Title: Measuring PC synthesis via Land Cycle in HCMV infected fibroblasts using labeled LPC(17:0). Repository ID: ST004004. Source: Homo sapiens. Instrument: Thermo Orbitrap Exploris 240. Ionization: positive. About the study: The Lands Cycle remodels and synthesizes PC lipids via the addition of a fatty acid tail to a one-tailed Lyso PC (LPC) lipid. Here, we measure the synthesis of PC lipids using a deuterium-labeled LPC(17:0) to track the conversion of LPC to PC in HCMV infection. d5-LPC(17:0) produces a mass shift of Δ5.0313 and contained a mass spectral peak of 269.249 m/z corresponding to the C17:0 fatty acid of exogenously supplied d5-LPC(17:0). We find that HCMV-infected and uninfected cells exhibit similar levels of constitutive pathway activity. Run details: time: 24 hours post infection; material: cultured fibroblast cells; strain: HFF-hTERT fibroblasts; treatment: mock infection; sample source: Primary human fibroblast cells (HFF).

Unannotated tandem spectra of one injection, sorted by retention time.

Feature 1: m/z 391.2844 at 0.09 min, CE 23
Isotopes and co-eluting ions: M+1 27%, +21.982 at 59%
228.9693:1000
88.9780:978
269.2733:851
98.9846:830
335.2452:807
190.0889:791
161.8975:783
54.0598:768
220.8301:731
167.1488:708
98.8651:687
126.9187:672

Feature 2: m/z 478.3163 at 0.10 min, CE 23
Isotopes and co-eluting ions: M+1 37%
259.9236:1000
54.0790:917
176.8656:904
72.9779:864
51.9709:773
185.2239:767

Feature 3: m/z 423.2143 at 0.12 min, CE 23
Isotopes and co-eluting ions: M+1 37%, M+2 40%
423.2144:1000
228.9665:89
195.0512:61
193.0342:60
88.9784:58
56.9434:58

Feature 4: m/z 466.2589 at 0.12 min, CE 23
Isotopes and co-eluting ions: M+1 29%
228.9643:1000
452.7647:910
55.0702:776
286.8193:736

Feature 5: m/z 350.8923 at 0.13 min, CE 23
202.0894:1000
282.9058:661
322.2437:535
79.0327:531
273.7009:509
110.1072:491
102.0428:486
330.8372:484
100.0039:467

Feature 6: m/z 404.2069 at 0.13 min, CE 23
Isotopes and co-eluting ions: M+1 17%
67.3831:1000
89.0494:915
102.7762:914
395.5513:912
91.6748:905
102.7808:831
138.1557:812

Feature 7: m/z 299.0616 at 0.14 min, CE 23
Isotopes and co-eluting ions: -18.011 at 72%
225.1268:1000
299.0620:997
228.9624:575
70.9424:475
82.0883:467
215.1022:450
90.8655:432
236.7446:424
136.9912:402

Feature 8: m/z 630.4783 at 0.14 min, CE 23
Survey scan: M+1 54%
420.1991:1000
333.8868:909
142.1873:835
70.0442:806
69.9358:793
79.9661:748

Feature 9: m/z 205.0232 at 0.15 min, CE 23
205.0232:1000
88.9783:244
69.9982:110
176.7881:91
164.1830:90

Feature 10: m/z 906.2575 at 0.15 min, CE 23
429.0882:1000
355.0699:907
201.0905:806
485.7532:768
260.3264:728
395.4780:699
123.0053:695
106.8506:647

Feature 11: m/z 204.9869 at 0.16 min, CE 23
204.9871:1000
88.9781:183
57.9385:147
76.0499:146
94.9748:139
91.0104:134
185.0765:131
132.0990:131
48.0271:122
193.2188:122

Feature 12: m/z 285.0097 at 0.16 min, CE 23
242.2646:1000
58.0159:979
231.0029:918
88.9782:888
140.1122:887

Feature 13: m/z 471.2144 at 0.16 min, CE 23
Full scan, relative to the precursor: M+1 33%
471.2143:1000
400.8919:178
129.0745:160
213.1394:154
118.9667:150
435.2626:150
53.9036:140

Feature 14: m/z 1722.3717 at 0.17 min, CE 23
202.0894:1000
1100.6466:653
1431.2189:635
225.9319:623
293.8089:569
184.0372:527
362.1918:515
169.0831:497
163.3026:477

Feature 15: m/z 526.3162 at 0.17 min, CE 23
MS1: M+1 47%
117.0334:1000
214.0780:968
340.3166:928
287.2536:918
146.0979:911
76.0416:902
334.6505:888
69.0135:842
214.9796:829
67.9346:790

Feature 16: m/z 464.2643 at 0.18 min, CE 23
127.8330:1000
423.3972:976
327.6956:949
353.0170:902

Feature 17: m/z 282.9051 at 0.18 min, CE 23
228.9629:1000
54.0647:406
216.1204:372
99.9831:352
193.2005:342
163.0638:339
111.9907:321
192.0087:311

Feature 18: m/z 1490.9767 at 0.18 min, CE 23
1181.7085:1000
1309.4897:968
1236.2812:832
254.7540:728
843.2419:708
309.3146:687
331.2356:664

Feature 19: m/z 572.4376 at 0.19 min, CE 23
89.0597:1000
219.1179:768
172.9879:720
127.1446:706
83.0125:699
245.2342:680
264.8962:641
402.4791:630

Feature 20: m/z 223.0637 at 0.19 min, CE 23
223.0638:1000
202.0894:318
181.1910:150
71.0052:143

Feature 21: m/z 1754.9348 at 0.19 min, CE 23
227.4309:1000
606.5126:959
1272.3237:929
303.5641:917
1333.6635:886
1259.5087:876
228.9644:834

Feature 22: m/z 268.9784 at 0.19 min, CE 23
234.0455:1000
85.9349:989
111.1313:916
214.1381:903
52.9967:879

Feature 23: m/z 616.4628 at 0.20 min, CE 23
202.0894:1000
264.8795:640
608.1641:640
394.0761:586
257.8068:512
159.1222:508
315.8571:475

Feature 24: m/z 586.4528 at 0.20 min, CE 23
202.0895:1000
318.7180:499
80.9587:489
131.1596:484
225.8272:478

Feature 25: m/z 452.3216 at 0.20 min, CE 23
228.9590:1000
228.9731:956
175.0773:498
279.2271:476
213.0418:470
104.9844:440

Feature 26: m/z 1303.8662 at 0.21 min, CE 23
202.0894:1000
432.4985:553
800.1309:520
164.0480:511
404.8556:499
636.6816:491
238.7343:487
647.1865:486
170.1519:458
322.3242:436

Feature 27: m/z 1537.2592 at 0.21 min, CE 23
228.9682:1000
202.0893:487
414.2051:358
1433.8052:319
304.0807:295
164.3548:291
258.8678:287
172.6049:277
250.8515:257
315.4932:257

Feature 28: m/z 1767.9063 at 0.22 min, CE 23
228.9582:1000
228.9727:960
299.6985:673
380.3594:668
193.6290:587
490.7199:577
353.7358:576
386.8134:575
182.3580:554
278.0127:550
225.7390:538

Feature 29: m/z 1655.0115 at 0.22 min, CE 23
228.9655:1000
202.0893:473
428.9680:243
1363.4893:240
799.1540:233
629.1481:226
845.2156:217
331.3791:213
599.1252:209
241.6210:209
321.8058:208
174.2609:203

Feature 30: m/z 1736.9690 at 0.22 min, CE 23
228.9683:1000
688.2077:276
771.8065:258
1281.4240:249
174.4230:239
172.2743:228
